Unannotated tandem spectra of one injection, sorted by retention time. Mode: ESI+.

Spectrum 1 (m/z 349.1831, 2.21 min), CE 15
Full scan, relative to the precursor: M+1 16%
(120.9724,151)|(128.0657,234)|(131.0874,192)|(132.0427,434)|(133.0505,152)|(135.0825,185)|(145.1028,174)|(148.9906,200)|(154.1247,147)|(166.9812,272)|(174.0584,219)|(176.0732,158)|(177.0555,551)|(186.9349,170)|(188.1066,151)|(189.0895,143)|(193.0574,132)|(243.0306,147)|(262.0642,147)|(270.1281,136)|(314.2214,264)|(349.1830,999)

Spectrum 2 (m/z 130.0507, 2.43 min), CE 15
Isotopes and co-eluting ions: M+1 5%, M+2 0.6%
(105.0689,999)

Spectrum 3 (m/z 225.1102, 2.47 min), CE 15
(106.0928,173)|(111.1261,188)|(112.8933,243)|(115.0595,249)|(119.0924,189)|(120.9867,183)|(123.0460,243)|(127.0549,694)|(127.0852,173)|(128.0636,268)|(134.0620,188)|(136.0774,342)|(140.0525,322)|(145.0635,183)|(153.0569,197)|(154.0660,488)|(157.0659,302)|(160.9896,213)|(164.9568,188)|(173.0269,263)|(181.0757,999)|(220.9841,178)

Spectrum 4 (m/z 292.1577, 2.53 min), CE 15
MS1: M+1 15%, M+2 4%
(107.0516,163)|(109.0639,381)|(127.0586,186)|(130.0882,475)|(135.0451,215)|(140.8218,144)|(144.1020,365)|(147.0117,163)|(148.0955,386)|(160.0202,148)|(162.0995,167)|(190.0826,144)|(195.0338,261)|(198.1380,160)|(198.1482,186)|(203.0770,144)|(230.1362,276)|(253.7519,152)|(260.0300,148)|(270.0753,245)|(271.8739,291)|(292.1567,999)

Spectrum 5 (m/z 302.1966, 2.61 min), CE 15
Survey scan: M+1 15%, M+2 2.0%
(120.0833,63)|(129.0797,82)|(130.0639,82)|(142.9988,55)|(144.0475,140)|(144.0799,95)|(144.1026,203)|(145.0479,52)|(147.0152,46)|(147.0787,46)|(183.0851,69)|(184.0398,45)|(193.0143,52)|(196.1507,63)|(196.1732,111)|(220.0195,47)|(224.0065,53)|(257.2063,53)|(275.7819,58)|(278.0879,55)|(284.1400,64)|(302.1964,999)

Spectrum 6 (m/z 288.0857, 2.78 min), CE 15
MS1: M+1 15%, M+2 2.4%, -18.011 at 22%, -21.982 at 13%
(114.0485,423)|(116.0177,999)|(130.0644,410)|(132.1305,410)|(134.0872,435)|(136.9290,423)|(142.0645,589)|(145.0574,371)|(147.0128,871)|(147.9849,384)|(153.0510,435)|(167.1423,371)|(170.0602,423)|(171.0723,410)|(172.0749,481)|(172.0803,388)|(174.0933,410)|(177.0209,395)|(183.0706,525)|(200.9826,474)|(246.0797,692)|(272.1301,461)

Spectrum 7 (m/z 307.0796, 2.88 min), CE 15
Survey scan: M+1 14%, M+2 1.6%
(105.9507,25)|(111.9466,24)|(112.0173,24)|(141.9707,50)|(147.0125,433)|(147.9831,999)|(148.0171,28)|(148.9891,63)|(155.0230,25)|(161.9766,35)|(163.0075,947)|(164.0111,54)|(165.0238,150)|(185.0602,24)|(188.8166,31)|(198.9598,43)|(202.9675,27)|(208.0924,28)|(226.9661,61)|(226.9710,95)|(288.3388,29)|(305.1242,46)

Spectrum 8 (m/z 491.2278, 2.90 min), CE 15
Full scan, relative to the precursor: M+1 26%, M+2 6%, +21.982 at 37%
(142.0305,462)|(171.1171,347)|(193.0555,363)|(197.0933,380)|(199.1118,751)|(225.0535,793)|(225.1349,685)|(241.0863,999)|(249.1271,363)|(253.1626,355)|(267.1378,363)|(275.1263,347)|(275.1786,413)|(293.0158,448)|(307.1358,438)|(319.1310,342)|(319.1416,472)|(323.2024,413)|(339.1971,413)|(355.1718,537)|(395.1913,669)|(455.2059,578)

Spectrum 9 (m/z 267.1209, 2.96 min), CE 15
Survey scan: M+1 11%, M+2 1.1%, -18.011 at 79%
(115.0536,432)|(117.0698,400)|(119.0475,500)|(125.0617,444)|(132.9046,921)|(133.0660,389)|(145.0128,411)|(148.0571,411)|(151.0769,855)|(157.0996,400)|(163.0735,791)|(163.0792,486)|(165.0549,999)|(179.0799,611)|(182.0585,400)|(184.0376,588)|(191.0700,566)|(192.0743,496)|(197.0426,389)|(197.0813,966)|(207.1046,444)|(222.1261,544)

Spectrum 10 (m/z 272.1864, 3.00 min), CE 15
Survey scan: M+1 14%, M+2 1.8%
(129.0475,45)|(129.0794,154)|(129.0947,156)|(131.0174,48)|(144.1021,441)|(145.1048,62)|(147.9653,48)|(149.0219,43)|(155.9493,67)|(157.0436,43)|(169.0505,41)|(174.0327,75)|(179.8791,44)|(181.0678,41)|(206.9443,46)|(213.1137,350)|(219.1724,47)|(220.9099,52)|(241.8367,49)|(244.8015,41)|(263.2934,54)|(272.1873,999)

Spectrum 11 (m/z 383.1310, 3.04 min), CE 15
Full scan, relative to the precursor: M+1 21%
(114.0700,433)|(118.0809,385)|(119.0850,481)|(132.0832,421)|(133.1011,638)|(141.1039,554)|(181.1007,674)|(187.0062,433)|(193.0877,397)|(194.0961,662)|(207.1008,385)|(208.1339,433)|(209.0802,999)|(209.1102,404)|(209.1157,427)|(221.0935,397)|(251.1055,795)|(275.1320,397)|(282.0790,638)|(307.3072,409)|(322.1346,395)|(332.1074,819)

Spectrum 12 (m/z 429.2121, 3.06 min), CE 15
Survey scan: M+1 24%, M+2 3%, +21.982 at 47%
(133.9807,999)|(133.9869,470)|(156.1136,351)|(159.1166,355)|(159.9980,416)|(187.0546,376)|(199.0364,351)|(206.0054,678)|(208.0185,433)|(208.9383,392)|(210.0334,392)|(212.0575,376)|(234.0737,392)|(234.1263,384)|(236.9972,416)|(237.0184,416)|(247.1232,678)|(251.1530,416)|(253.0459,482)|(254.0236,359)|(276.1587,408)|(326.0463,629)

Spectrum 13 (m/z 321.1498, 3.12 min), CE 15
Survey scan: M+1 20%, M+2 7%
(110.9535,114)|(115.0563,126)|(119.0489,134)|(139.9931,220)|(147.0452,205)|(161.0588,150)|(164.1068,220)|(169.8830,161)|(180.9964,169)|(181.0564,114)|(182.0490,173)|(189.0466,161)|(195.0352,118)|(201.0215,248)|(204.0119,126)|(215.0026,122)|(230.0447,126)|(237.0682,134)|(241.1595,114)|(243.1404,150)|(307.1117,114)|(321.1480,999)

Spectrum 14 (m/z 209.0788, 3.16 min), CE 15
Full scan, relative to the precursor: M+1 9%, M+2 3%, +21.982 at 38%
(103.0556,356)|(104.0571,301)|(115.0558,274)|(117.0733,205)|(120.0827,999)|(128.0041,575)|(131.0835,260)|(132.9067,833)|(134.8940,862)|(138.9650,205)|(140.0411,274)|(149.0940,342)|(149.9063,685)|(158.0044,301)|(163.1137,821)|(165.0513,329)|(166.0087,315)|(167.9230,383)|(182.0883,233)|(190.0240,246)|(196.0900,260)|(203.0734,329)

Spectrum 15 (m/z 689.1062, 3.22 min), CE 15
(112.0893,357)|(136.0775,323)|(165.0039,529)|(209.8152,433)|(212.1820,323)|(220.7999,460)|(232.0408,467)|(322.9922,570)|(359.4332,453)|(359.9940,433)|(372.2426,316)|(391.6805,330)|(433.2022,467)|(463.8857,364)|(504.5436,343)|(582.3285,371)|(622.6871,343)|(647.6797,556)|(671.8256,330)|(680.2966,999)|(683.7090,749)|(683.7198,817)

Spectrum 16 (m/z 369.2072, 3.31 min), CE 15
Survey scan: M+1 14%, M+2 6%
(121.0638,85)|(121.0999,54)|(126.9482,78)|(128.0089,110)|(134.9200,51)|(142.0652,52)|(151.9928,52)|(170.0596,45)|(186.0650,51)|(189.1663,61)|(223.0476,54)|(225.9917,51)|(232.9695,56)|(235.0702,72)|(238.9753,47)|(250.0411,58)|(253.0989,49)|(286.8377,47)|(291.1922,61)|(304.1295,78)|(340.3371,47)|(369.2067,999)

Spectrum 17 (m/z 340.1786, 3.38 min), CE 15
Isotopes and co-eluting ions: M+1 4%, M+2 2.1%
(132.0793,586)|(135.0443,474)|(138.0784,735)|(143.0751,608)|(145.0019,608)|(146.9879,606)|(149.0065,652)|(157.9827,586)|(167.1197,608)|(167.9202,956)|(171.0003,869)|(175.9947,630)|(213.9922,565)|(221.0889,543)|(222.0799,999)|(239.0981,630)|(251.1799,652)|(257.1131,695)|(280.0873,717)|(280.0965,490)|(281.8678,803)|(322.1631,565)

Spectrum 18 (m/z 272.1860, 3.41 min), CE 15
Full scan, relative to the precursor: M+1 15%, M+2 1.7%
(102.0331,592)|(108.1218,467)|(111.0806,806)|(118.9240,468)|(128.0637,580)|(131.0524,418)|(143.0898,418)|(144.0990,354)|(146.0065,392)|(146.9176,367)|(149.0971,481)|(153.0739,443)|(154.0665,620)|(156.0150,405)|(164.1364,544)|(193.9112,342)|(218.8086,468)|(219.7953,468)|(224.1427,734)|(233.7418,633)|(233.9489,379)|(272.1851,999)

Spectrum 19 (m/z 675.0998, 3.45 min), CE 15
(103.0578,691)|(120.0821,832)|(322.2271,474)|(322.6588,487)|(354.1340,474)|(409.2198,474)|(493.7379,512)|(494.7885,474)|(553.6246,756)|(604.2906,474)|(608.2311,564)|(608.7784,551)|(617.6017,666)|(619.9282,896)|(628.0013,743)|(633.0789,769)|(633.2776,602)|(637.7865,691)|(646.6284,948)|(658.3314,487)|(669.4963,999)|(672.5026,691)

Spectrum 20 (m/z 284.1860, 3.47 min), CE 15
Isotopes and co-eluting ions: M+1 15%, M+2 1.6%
(114.9719,283)|(144.0815,269)|(144.1020,860)|(167.1745,346)|(168.0816,307)|(172.9938,469)|(184.0758,999)|(185.0958,361)|(190.8983,292)|(194.0942,292)|(198.0787,353)|(209.2364,284)|(209.8743,423)|(213.0771,369)|(215.1285,407)|(225.1100,484)|(240.2474,415)|(244.7804,415)|(246.0453,300)|(251.9042,315)|(268.0666,430)|(268.1561,346)

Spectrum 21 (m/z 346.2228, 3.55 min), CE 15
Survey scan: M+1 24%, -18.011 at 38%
(108.0435,396)|(120.8932,317)|(121.1002,735)|(131.0844,274)|(139.1107,683)|(144.1033,973)|(145.0985,238)|(155.1133,260)|(158.1379,209)|(174.8185,232)|(183.0467,300)|(184.0084,752)|(185.1192,999)|(186.9966,266)|(202.0211,243)|(240.8031,305)|(293.2080,215)|(298.1024,215)|(304.2621,255)|(307.0320,719)|(315.1578,221)|(346.2226,747)

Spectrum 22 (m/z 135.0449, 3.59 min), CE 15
(116.0618,999)

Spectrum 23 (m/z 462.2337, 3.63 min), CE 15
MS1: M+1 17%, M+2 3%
(124.0061,61)|(125.0958,52)|(144.1047,77)|(159.1189,56)|(194.0870,50)|(220.0969,49)|(222.0349,42)|(224.0671,51)|(227.1269,48)|(247.0269,42)|(259.0479,50)|(260.0839,42)|(286.2013,170)|(288.1517,47)|(302.1194,42)|(333.9126,42)|(348.8277,55)|(368.3107,46)|(375.0051,52)|(436.9431,41)|(444.2296,71)|(462.2322,999)

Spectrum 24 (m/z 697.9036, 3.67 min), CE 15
(110.9753,558)|(136.0755,581)|(140.0646,651)|(164.0402,604)|(190.0555,883)|(243.0207,743)|(249.0815,999)|(265.0797,767)|(336.0991,651)|(350.1190,581)|(370.9832,837)|(382.7006,790)|(493.7135,720)|(503.2133,651)|(580.6923,767)|(604.3263,651)|(612.4933,651)|(628.5792,604)|(651.2062,651)|(655.1530,581)|(675.9586,767)|(690.8990,604)

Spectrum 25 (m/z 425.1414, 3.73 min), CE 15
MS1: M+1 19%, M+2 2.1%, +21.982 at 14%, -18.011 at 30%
(113.0254,528)|(147.0850,307)|(165.0566,422)|(203.1074,330)|(205.0182,298)|(207.1045,334)|(217.1586,384)|(220.9959,317)|(231.1045,470)|(245.9898,394)|(249.1453,422)|(251.1255,999)|(251.1306,541)|(251.1590,508)|(253.1438,466)|(264.7992,324)|(293.1329,365)|(298.8027,384)|(307.0463,336)|(322.9652,317)|(410.1407,394)|(425.1417,336)

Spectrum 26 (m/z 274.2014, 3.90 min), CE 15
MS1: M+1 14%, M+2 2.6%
(113.0954,344)|(119.0189,399)|(119.0511,488)|(132.9048,999)|(133.9111,355)|(141.9027,289)|(148.9126,354)|(150.1754,322)|(151.0779,289)|(151.9236,977)|(153.0184,888)|(154.0196,311)|(165.0743,477)|(168.8703,311)|(174.0917,289)|(175.9071,533)|(177.9012,366)|(184.0749,599)|(191.0648,311)|(216.0646,278)|(219.0606,389)|(230.1172,278)

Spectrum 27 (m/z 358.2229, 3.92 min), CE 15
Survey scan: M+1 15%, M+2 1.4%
(155.0200,444)|(159.1191,505)|(162.0588,375)|(165.0888,476)|(170.0304,490)|(170.0623,389)|(171.0134,360)|(173.8779,519)|(175.1133,505)|(183.1001,407)|(199.0095,476)|(199.9941,548)|(200.0368,999)|(205.0578,360)|(223.1442,375)|(234.1128,418)|(237.1077,447)|(259.8282,360)|(277.0698,534)|(281.1986,721)|(301.0824,534)|(325.1446,490)

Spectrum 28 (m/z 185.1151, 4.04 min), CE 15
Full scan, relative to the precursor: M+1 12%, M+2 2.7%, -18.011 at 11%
(101.9483,999)|(111.0847,577)|(119.0846,333)|(146.1090,333)|(147.1150,355)|(169.0781,621)

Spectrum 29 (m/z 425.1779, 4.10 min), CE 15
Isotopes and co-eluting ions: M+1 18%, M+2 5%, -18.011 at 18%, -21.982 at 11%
(120.0811,830)|(135.1178,559)|(161.0615,516)|(165.0920,544)|(180.1048,759)|(202.0001,472)|(203.1026,458)|(208.0791,816)|(209.0843,601)|(211.9900,544)|(221.0803,587)|(229.0508,458)|(231.1025,999)|(232.0639,644)|(249.1113,673)|(249.1421,616)|(253.1476,458)|(289.1235,458)|(303.1814,487)|(309.0806,444)|(335.1362,587)|(389.9914,830)

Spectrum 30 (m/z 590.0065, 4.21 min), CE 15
(114.0930,547)|(158.0945,761)|(159.1151,738)|(163.9019,452)|(164.0821,476)|(166.1030,654)|(200.1252,714)|(267.0682,999)|(272.2957,452)|(285.0877,797)|(349.3955,630)|(351.0437,464)|(374.6855,500)|(384.2280,464)|(427.1576,523)|(451.4401,464)|(471.1567,619)|(497.9026,535)|(520.8859,488)|(531.4376,571)|(546.7015,547)|(548.2863,749)

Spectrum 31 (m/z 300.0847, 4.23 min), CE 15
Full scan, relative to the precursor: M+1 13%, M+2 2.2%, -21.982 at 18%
(105.0732,426)|(109.9813,835)|(110.9816,508)|(111.0447,590)|(126.9678,802)|(127.9947,639)|(131.0495,426)|(135.0823,672)|(151.0109,758)|(153.0208,622)|(158.0804,540)|(174.8842,524)|(182.0977,442)|(183.0675,540)|(186.9837,475)|(207.8803,426)|(209.0473,999)|(223.0813,491)|(235.1514,590)|(241.1022,934)|(243.1126,540)|(256.1081,426)

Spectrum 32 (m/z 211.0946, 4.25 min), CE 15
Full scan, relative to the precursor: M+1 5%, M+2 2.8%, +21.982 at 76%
(100.9352,999)|(113.9411,816)|(122.9732,428)|(124.0882,469)|(141.0708,306)|(170.9183,530)|(173.0623,366)|(197.0570,489)

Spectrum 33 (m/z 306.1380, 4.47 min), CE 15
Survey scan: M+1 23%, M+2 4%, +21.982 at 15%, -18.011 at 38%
(105.0690,298)|(118.0433,212)|(127.0547,199)|(128.0632,192)|(149.0959,340)|(151.8797,199)|(166.0835,581)|(171.1200,333)|(180.0696,262)|(189.0626,213)|(190.0766,206)|(198.0820,247)|(199.9796,234)|(209.8729,999)|(209.8811,257)|(210.0998,199)|(210.2078,227)|(210.8833,262)|(218.0817,312)|(226.9651,333)|(253.8658,326)|(265.1276,596)

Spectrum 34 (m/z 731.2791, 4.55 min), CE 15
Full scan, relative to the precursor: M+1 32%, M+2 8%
(123.0123,44)|(152.9878,45)|(191.0752,206)|(209.0852,207)|(237.0804,49)|(269.1072,85)|(279.0909,48)|(281.1046,93)|(283.1231,42)|(297.1015,303)|(298.1044,49)|(325.0972,91)|(349.0965,104)|(367.1092,59)|(385.1171,999)|(386.1203,139)|(471.1169,84)|(555.2483,318)|(556.2463,47)|(561.1503,73)|(713.2651,108)|(731.2780,917)

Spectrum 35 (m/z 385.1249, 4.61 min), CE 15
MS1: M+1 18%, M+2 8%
(115.0530,522)|(123.0818,569)|(125.0249,412)|(131.0848,553)|(151.0747,999)|(153.0129,415)|(168.0986,492)|(177.8296,384)|(191.9898,400)|(193.1564,507)|(196.0642,446)|(200.9611,569)|(213.8740,430)|(217.8620,494)|(220.0001,661)|(241.0039,507)|(260.9809,522)|(266.8407,692)|(267.9486,553)|(298.8485,415)|(302.0776,615)|(302.7989,545)

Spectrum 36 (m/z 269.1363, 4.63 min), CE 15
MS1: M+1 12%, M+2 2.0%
(102.8802,480)|(116.0573,413)|(130.0509,999)|(132.9070,306)|(138.0814,360)|(140.1588,428)|(144.9178,346)|(147.0789,386)|(151.1102,493)|(158.8461,506)|(163.0679,360)|(168.9243,306)|(174.8990,306)|(181.1027,346)|(185.2206,373)|(198.8998,373)|(206.8309,400)|(213.0916,346)|(225.1595,519)|(238.0045,373)|(252.9390,386)|(255.8060,426)

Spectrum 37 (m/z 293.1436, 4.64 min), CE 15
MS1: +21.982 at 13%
(108.9707,928)|(112.9193,446)|(132.9042,535)|(133.0630,428)|(136.0496,428)|(145.9854,518)|(147.9992,518)|(154.0690,535)|(157.1031,785)|(160.0507,571)|(170.0510,500)|(177.0938,999)|(189.0895,500)|(193.8800,589)|(197.0792,518)|(211.0262,749)|(212.0384,571)|(214.9236,481)|(226.9124,428)|(231.0962,606)|(236.0182,660)|(236.1021,606)

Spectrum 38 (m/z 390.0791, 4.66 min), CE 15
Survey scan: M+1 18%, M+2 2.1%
(107.0855,435)|(121.0300,577)|(149.0222,999)|(158.8894,474)|(173.0998,345)|(186.9827,307)|(189.0054,577)|(199.9035,320)|(203.0352,371)|(206.8238,692)|(208.8435,512)|(216.9238,346)|(234.2268,512)|(258.0486,295)|(286.7932,346)|(288.7904,384)|(288.8258,448)|(300.1169,615)|(330.0880,371)|(343.1372,474)|(373.1304,435)|(378.7174,397)

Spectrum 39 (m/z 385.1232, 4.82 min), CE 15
(110.1067,575)|(122.0741,605)|(122.8812,545)|(124.0224,999)|(136.1131,560)|(184.8951,454)|(212.1325,666)|(214.2718,484)|(221.8185,757)|(227.7434,530)|(231.8041,469)|(266.0415,469)|(266.3269,484)|(286.7861,740)|(291.8487,575)|(302.2775,666)|(312.6718,530)|(315.3034,620)|(346.0070,530)|(353.8654,545)|(354.0395,469)|(368.1439,696)

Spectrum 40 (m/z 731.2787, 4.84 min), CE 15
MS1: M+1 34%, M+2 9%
(224.9427,327)|(281.1033,267)|(283.0900,344)|(322.1430,362)|(325.0897,612)|(333.1306,267)|(334.1961,431)|(339.1157,267)|(367.1912,267)|(386.1198,500)|(391.1336,347)|(445.4962,370)|(446.1661,276)|(460.0589,500)|(553.9625,396)|(554.3746,293)|(654.2634,267)|(664.1124,344)|(673.6106,999)|(702.5254,396)|(715.1793,344)|(731.2834,546)

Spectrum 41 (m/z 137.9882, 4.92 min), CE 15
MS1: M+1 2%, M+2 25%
(112.6817,999)|(124.0741,789)

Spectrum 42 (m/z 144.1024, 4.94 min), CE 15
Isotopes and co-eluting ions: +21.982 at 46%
(131.0490,999)

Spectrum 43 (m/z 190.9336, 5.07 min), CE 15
(105.0724,999)|(107.0474,487)|(107.0516,571)|(115.0574,291)|(133.0309,687)|(134.0990,395)|(138.0681,500)|(138.1288,312)|(148.0258,583)|(148.0909,541)|(152.0622,520)|(189.0682,583)

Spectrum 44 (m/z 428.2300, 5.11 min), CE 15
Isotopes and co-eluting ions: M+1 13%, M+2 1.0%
(107.0867,81)|(112.9649,123)|(119.0855,66)|(123.0146,104)|(131.0662,88)|(138.0918,73)|(146.0596,67)|(180.1009,79)|(181.1090,146)|(214.0834,67)|(221.0836,81)|(232.0707,69)|(233.0839,71)|(234.1577,134)|(250.1388,75)|(251.1683,70)|(252.1676,75)|(265.0751,154)|(322.8136,79)|(342.9787,77)|(381.3640,81)|(428.2307,999)

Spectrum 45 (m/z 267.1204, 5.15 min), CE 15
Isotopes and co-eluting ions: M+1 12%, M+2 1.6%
(117.0717,380)|(117.1270,320)|(117.9509,999)|(131.0720,410)|(134.9127,340)|(136.1207,310)|(149.9097,310)|(152.0348,420)|(160.9935,410)|(170.2055,569)|(175.9940,300)|(189.2276,330)|(192.9741,300)|(194.0717,430)|(195.8386,410)|(202.0223,360)|(211.2448,509)|(221.1351,440)|(229.9712,310)|(244.9696,320)|(253.0475,490)|(267.1171,592)

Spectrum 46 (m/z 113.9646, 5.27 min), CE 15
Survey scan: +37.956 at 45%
(102.8627,999)

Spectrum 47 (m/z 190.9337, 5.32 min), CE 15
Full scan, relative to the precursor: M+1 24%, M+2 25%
(103.0557,718)|(106.9778,687)|(113.9530,500)|(127.0549,968)|(135.0444,999)|(138.0656,780)|(147.0926,437)|(149.0613,593)

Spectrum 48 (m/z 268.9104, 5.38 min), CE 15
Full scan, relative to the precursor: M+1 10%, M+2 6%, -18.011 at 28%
(108.9627,482)|(129.0673,500)|(130.9137,660)|(133.0700,553)|(145.1030,518)|(146.0596,553)|(148.9230,999)|(149.1347,696)|(152.0664,518)|(162.0689,892)|(165.0693,448)|(165.0743,606)|(168.9182,660)|(194.0717,446)|(197.0577,696)|(206.8215,500)|(209.0999,928)|(210.8769,464)|(212.8767,571)|(226.1027,446)|(250.9916,731)|(251.1031,874)

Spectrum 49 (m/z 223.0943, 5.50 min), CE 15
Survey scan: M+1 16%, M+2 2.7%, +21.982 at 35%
(100.9324,504)|(122.9128,444)|(129.0697,363)|(133.0476,585)|(133.9109,484)|(135.1129,444)|(139.9619,484)|(141.9574,398)|(149.9085,999)|(153.9145,666)|(154.0003,303)|(162.0144,686)|(167.9174,363)|(181.1033,323)|(184.9947,706)|(187.1281,847)|(194.0748,400)|(197.0456,645)|(197.1038,340)|(216.8713,323)|(216.9050,381)|(220.2557,444)

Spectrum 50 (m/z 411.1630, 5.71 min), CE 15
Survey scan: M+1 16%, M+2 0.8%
(109.9827,213)|(122.9980,180)|(132.0816,186)|(143.0882,186)|(168.0465,253)|(172.0734,173)|(177.1284,240)|(193.9696,233)|(216.9825,266)|(234.1182,180)|(235.1272,999)|(239.0678,246)|(239.1640,293)|(253.1963,186)|(257.1738,206)|(261.0746,273)|(264.0794,193)|(286.0914,260)|(310.8220,193)|(320.1289,233)|(338.0790,193)|(396.1851,206)

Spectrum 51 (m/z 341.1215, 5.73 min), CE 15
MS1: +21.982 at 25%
(111.0452,549)|(141.1257,682)|(145.0995,583)|(159.9983,414)|(161.0949,433)|(163.0552,682)|(165.0706,633)|(166.0315,500)|(173.0568,433)|(173.1022,450)|(179.1778,433)|(182.0283,882)|(184.0409,782)|(184.0497,500)|(184.0637,999)|(184.0898,566)|(197.1358,466)|(206.8296,566)|(222.0007,466)|(225.1252,466)|(265.1656,633)|(289.0081,566)

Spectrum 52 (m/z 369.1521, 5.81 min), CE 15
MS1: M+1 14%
(152.1661,358)|(156.9755,391)|(157.0706,350)|(160.0094,999)|(161.8142,366)|(165.9801,658)|(185.9232,325)|(211.9774,475)|(231.9438,741)|(259.7155,283)|(268.0373,400)|(270.9335,308)|(275.8387,333)|(278.3124,400)|(295.0023,375)|(319.7801,458)|(322.7559,333)|(336.1029,316)|(349.0692,391)|(353.1567,331)|(363.8612,308)|(369.1549,358)

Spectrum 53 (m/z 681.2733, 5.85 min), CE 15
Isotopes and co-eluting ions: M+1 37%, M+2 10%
(156.9515,857)|(169.0883,777)|(173.0919,678)|(195.1133,618)|(212.0742,618)|(287.1265,678)|(325.2303,638)|(344.1967,678)|(361.0707,999)|(367.0866,698)|(401.0610,618)|(494.1898,578)|(552.6360,658)|(610.6250,937)|(623.2713,618)|(639.7218,638)|(645.2853,678)|(648.3807,698)|(661.2809,598)|(665.7620,737)|(672.8875,737)|(681.2663,812)

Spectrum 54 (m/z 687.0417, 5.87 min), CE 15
(136.0781,773)|(147.0463,892)|(220.0646,642)|(241.1337,553)|(244.0974,892)|(267.1337,981)|(285.1389,999)|(320.1007,606)|(326.1686,749)|(333.1619,928)|(334.1399,910)|(361.1316,767)|(397.0886,660)|(414.0845,518)|(438.2487,874)|(456.7169,553)|(474.2708,518)|(536.7924,714)|(541.4761,839)|(583.8234,714)|(608.6938,589)|(612.3334,606)

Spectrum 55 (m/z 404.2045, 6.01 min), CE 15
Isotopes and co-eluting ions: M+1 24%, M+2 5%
(105.0001,553)|(105.0703,749)|(122.9746,606)|(133.0638,767)|(147.0833,678)|(157.0649,589)|(162.1119,892)|(165.1332,589)|(170.0597,497)|(174.1250,518)|(199.9925,551)|(200.0250,678)|(203.0197,500)|(211.1284,678)|(214.0667,518)|(229.0873,999)|(246.0834,874)|(265.0595,731)|(293.0825,624)|(330.1172,606)|(358.0811,535)|(387.2030,606)

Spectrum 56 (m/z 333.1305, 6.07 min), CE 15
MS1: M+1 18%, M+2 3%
(109.1035,430)|(117.0718,426)|(119.0882,599)|(127.0571,786)|(133.1042,446)|(135.0453,476)|(139.9828,476)|(169.1033,415)|(170.0283,615)|(172.9304,415)|(174.0114,492)|(177.1284,415)|(198.0872,461)|(213.0567,400)|(216.0788,476)|(217.0484,999)|(224.0508,430)|(274.2170,599)|(281.9655,476)|(287.0840,415)|(301.0719,476)|(325.7759,492)

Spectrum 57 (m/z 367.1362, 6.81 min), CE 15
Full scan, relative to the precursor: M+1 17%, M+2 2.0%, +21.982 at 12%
(107.0745,555)|(119.0159,541)|(119.0476,583)|(122.0981,569)|(142.0828,416)|(147.1126,486)|(149.0247,416)|(155.0827,721)|(159.1177,736)|(165.0453,444)|(168.1044,457)|(181.1006,555)|(195.0809,402)|(198.0851,583)|(199.0228,583)|(206.8419,999)|(223.0981,402)|(229.0295,500)|(239.9059,513)|(281.1041,430)|(291.1289,916)|(312.1962,597)

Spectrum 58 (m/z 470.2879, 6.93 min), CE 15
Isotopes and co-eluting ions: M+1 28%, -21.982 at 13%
(109.1018,75)|(143.0881,58)|(155.0873,58)|(175.1128,46)|(181.9369,52)|(217.2005,63)|(221.9613,65)|(229.9322,64)|(229.9375,141)|(270.0015,71)|(293.1650,50)|(295.2211,57)|(297.1373,58)|(307.1215,70)|(308.1662,46)|(314.9891,68)|(327.8714,48)|(364.1790,52)|(387.9096,75)|(439.6934,54)|(450.1936,67)|(470.2848,999)

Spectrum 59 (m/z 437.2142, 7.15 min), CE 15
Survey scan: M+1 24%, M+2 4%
(133.1043,216)|(153.0521,251)|(161.1310,314)|(162.1396,134)|(175.1508,145)|(185.1329,220)|(185.1405,132)|(189.1258,130)|(203.1456,200)|(217.0284,181)|(244.9900,145)|(247.1697,220)|(261.1465,302)|(261.1844,999)|(265.1158,130)|(265.1801,495)|(271.7465,137)|(294.8352,153)|(311.1434,149)|(321.1043,126)|(367.1433,137)|(437.2115,840)

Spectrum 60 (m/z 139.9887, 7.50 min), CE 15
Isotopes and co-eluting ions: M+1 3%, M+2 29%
(115.4483,999)

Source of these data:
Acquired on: Waters SYNAPT G2-S
